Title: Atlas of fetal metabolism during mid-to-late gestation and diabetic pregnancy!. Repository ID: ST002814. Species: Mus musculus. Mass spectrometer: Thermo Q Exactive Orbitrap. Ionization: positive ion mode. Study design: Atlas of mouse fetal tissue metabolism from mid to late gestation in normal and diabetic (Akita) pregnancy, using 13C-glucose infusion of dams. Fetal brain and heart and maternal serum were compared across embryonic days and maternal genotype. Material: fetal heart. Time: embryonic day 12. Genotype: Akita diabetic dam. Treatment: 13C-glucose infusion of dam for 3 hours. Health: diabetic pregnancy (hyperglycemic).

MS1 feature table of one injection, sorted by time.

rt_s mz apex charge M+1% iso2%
1380 218.1540 9.2e3 - - -
1380 113.1078 8.0e3 - - -
1380 164.1073 7.6e3 - - -
1380 268.1039 7.3e3 - - -
1383 236.0739 8.3e4 - - -
1383 220.1333 5.6e4 - - -
1383 169.1337 4.5e4 - - -
1383 236.2011 2.5e4 - - -
1383 180.1020 2.5e4 - - -
1383 245.2013 1.8e4 - - -
1383 139.1231 1.6e4 - - -
1383 162.0915 1.4e4 - - -
1383 226.1227 1.2e4 - - -
1383 122.0968 1.1e4 - - -
1383 212.0522 1.1e4 - - -
1383 261.1961 8.6e3 - - -
1383 111.0921 7.4e3 - - -
1387 195.1859 2.8e4 - - -
1387 181.1701 2.6e4 - - -
1387 188.9579 2.2e4 - - -
1387 190.9575 2.0e4 - - -
1387 400.8876 1.9e4 - - -
1387 250.9881 1.1e4 - - -
1387 167.1545 1.0e4 - - -
1390 274.2740 2.7e5 1 16 -
1390 246.2428 2.4e5 1 14 -
1390 218.2116 7.7e4 1 12 -
1390 158.0966 2.4e4 - - -
1390 198.0915 1.5e4 - - -
1390 226.1594 1.3e4 - - -
1390 313.3212 9.4e3 - - -
1390 195.1133 9.4e3 - - -
1390 150.0762 4.4e3 - - -
1393 122.0604 7.9e4 - - -
1393 212.0638 3.8e4 - - -
1393 212.1758 2.6e4 - - -
1393 212.1322 2.3e4 - - -
1393 184.1698 1.8e4 - - -
1393 144.0809 1.4e4 - - -
1393 285.2899 6.0e3 - - -
1397 138.0663 1.9e4 - - -
1397 614.5718 8.9e3 - - -
1397 186.9526 7.5e3 - - -
1397 147.0554 5.8e3 - - -
1397 338.8838 4.0e3 - - -
1404 136.1122 7.7e3 - - -
1408 300.9283 5.6e3 - - -
1408 642.6030 5.4e3 - - -
1408 401.8873 3.8e3 - - -
1412 151.0326 6.3e3 - - -
1412 164.9707 6.0e3 - - -
1412 202.9636 4.3e3 - - -
1412 262.9433 3.8e3 - - -
1415 270.3152 7.2e3 - - -
1415 213.1959 4.6e3 - - -
1419 298.3467 6.0e3 - - -
1423 242.2840 2.3e4 1 15 -
1423 390.9638 4.7e3 - - -
1423 392.9598 4.5e3 - - -
1423 234.1853 4.1e3 - - -
1426 219.1493 9.7e3 - - -
1426 196.0131 7.6e3 - - -
1430 214.2529 1.9e4 - - -
1430 214.9837 7.1e3 - - -
1430 287.2215 4.2e3 - - -
1433 212.1785 1.9e4 - - -
1433 207.0178 6.3e3 - - -
1433 194.1291 4.6e3 - - -
1433 171.0887 4.5e3 - - -
1437 361.2120 4.2e3 - - -
1437 500.8900 3.6e3 - - -
1441 193.0021 3.5e4 - - -
1441 178.9863 2.6e4 - - -
1441 212.1152 8.5e3 - - -
1441 169.0020 6.1e3 - - -
1441 244.2633 4.7e3 - - -
1441 140.0706 3.6e3 - - -
1448 210.0285 5.5e3 - - -
1451 281.2666 4.6e3 - - -
1451 433.0419 4.0e3 - - -
1455 251.1845 3.6e3 - - -
1459 371.0291 4.0e3 - - -
1462 135.1170 5.5e3 - - -
1466 194.1542 6.6e3 - - -
1466 181.9971 4.9e3 - - -
1466 452.3944 3.8e3 - - -
1466 299.1602 3.6e3 - - -
1469 391.9604 1.6e4 - - -
1469 194.9975 1.5e4 - - -
1473 295.9727 6.9e3 - - -
1473 376.3419 5.1e3 - - -
1473 319.1663 4.5e3 - - -
1473 208.1627 4.5e3 - - -
1473 495.9345 3.8e3 - - -
1473 388.3420 3.6e3 - - -
1477 468.3894 4.2e3 - - -
1477 331.1860 3.9e3 - - -
1477 136.1122 3.9e3 - - -
1477 268.1905 3.6e3 - - -
1480 258.2791 4.6e3 - - -
1487 212.0743 1.1e4 - - -
1487 212.1176 1.0e4 - - -
1487 154.1227 4.2e3 - - -
1487 182.0094 4.1e3 - - -
1487 241.2164 4.1e3 - - -
1487 195.1380 3.7e3 - - -
1487 460.0343 3.5e3 - - -
1491 251.1276 4.9e3 - - -
1491 536.1653 4.3e3 - - -
1495 327.0778 4.5e3 - - -
1495 309.1807 3.6e3 - - -
1499 161.1173 4.1e3 - - -
1499 286.2378 3.6e3 - - -
1502 91.0549 6.2e3 - - -
1502 209.1536 4.7e3 - - -
1502 170.1543 4.1e3 - - -
1502 347.1963 3.7e3 - - -
1502 380.1732 3.7e3 - - -
1505 230.2479 5.7e4 1 17 -
1505 304.2998 1.6e4 - - -
1505 380.3368 4.4e3 - - -
1505 257.2219 4.4e3 - - -
1505 268.1905 4.2e3 - - -
1505 225.1844 4.1e3 - - -
1505 141.0660 3.7e3 - - -
1509 219.1956 4.3e3 - - -
1509 223.1691 4.1e3 - - -
1509 231.1590 3.9e3 - - -
1509 243.1954 3.9e3 - - -
1509 241.1797 3.5e3 - - -
1513 212.0519 7.6e3 - - -
1513 245.2108 4.4e3 - - -
1513 269.2110 4.2e3 - - -
1513 211.0969 4.1e3 - - -
1513 232.1908 4.1e3 - - -
1513 137.0251 4.0e3 - - -
1513 204.0866 3.6e3 - - -
1516 171.1206 7.2e3 - - -
1516 409.2445 7.2e3 - - -
1516 240.1230 3.8e3 - - -
1520 144.0810 4.6e3 - - -
1520 452.3947 4.5e3 - - -
1520 408.3684 4.4e3 - - -
1520 538.0127 4.0e3 - - -
1520 260.1492 3.8e3 - - -
1520 143.0704 3.8e3 - - -
1520 242.1390 3.6e3 - - -
1523 159.1493 8.4e3 - - -
1523 361.1754 4.5e3 - - -
1523 247.2267 4.3e3 - - -
1523 285.1805 4.3e3 - - -
1523 201.1486 3.9e3 - - -
1527 171.1236 5.7e3 - - -
1527 166.1439 3.8e3 - - -
1527 140.0707 3.8e3 - - -
1531 318.9386 3.9e3 - - -
1534 212.0597 2.6e4 - - -
1534 228.2686 1.1e4 - - -
1534 212.1367 9.9e3 - - -
1534 139.0755 4.0e3 - - -
1534 287.2216 3.7e3 - - -
1534 130.0501 3.5e3 - - -
1538 202.2166 2.7e4 - - -
1538 194.1542 6.4e3 - - -
1538 478.0289 3.7e3 - - -
1541 187.2250 5.5e3 - - -
1541 230.2112 4.1e3 - - -
1541 115.0951 4.0e3 - - -
1541 89.0716 3.8e3 - - -
1545 208.1629 4.1e3 - - -
1545 371.0293 4.0e3 - - -
1545 167.0817 3.7e3 - - -
1545 297.2422 3.6e3 - - -
1548 117.1390 4.5e3 - - -
1548 138.0915 4.1e3 - - -
1552 333.1894 4.7e3 - - -
1552 294.1333 4.2e3 - - -
1555 200.2373 8.0e3 - - -
1555 171.0534 7.1e3 - - -
1555 406.2029 3.9e3 - - -
1555 161.1173 3.7e3 - - -
1559 212.0913 7.4e4 - - -
1559 79.0296 4.1e3 - - -
1562 536.1652 4.1e3 - - -
1566 214.2167 1.1e4 - - -
1566 171.1203 6.9e3 - - -
1566 234.1855 5.1e3 - - -
1566 195.1380 3.8e3 - - -
1566 405.2995 3.8e3 - - -
1569 212.0656 1.4e4 - - -
1569 174.1853 6.5e3 - - -
1569 211.0968 3.6e3 - - -
1573 212.0625 3.5e4 - - -
1573 158.1905 2.6e4 - - -
1573 257.2219 4.8e3 - - -
1573 237.1855 3.6e3 - - -
1573 380.1734 3.5e3 - - -
1580 186.2218 4.2e4 - - -
1580 212.0157 1.7e4 - - -
1580 213.1959 6.6e3 - - -
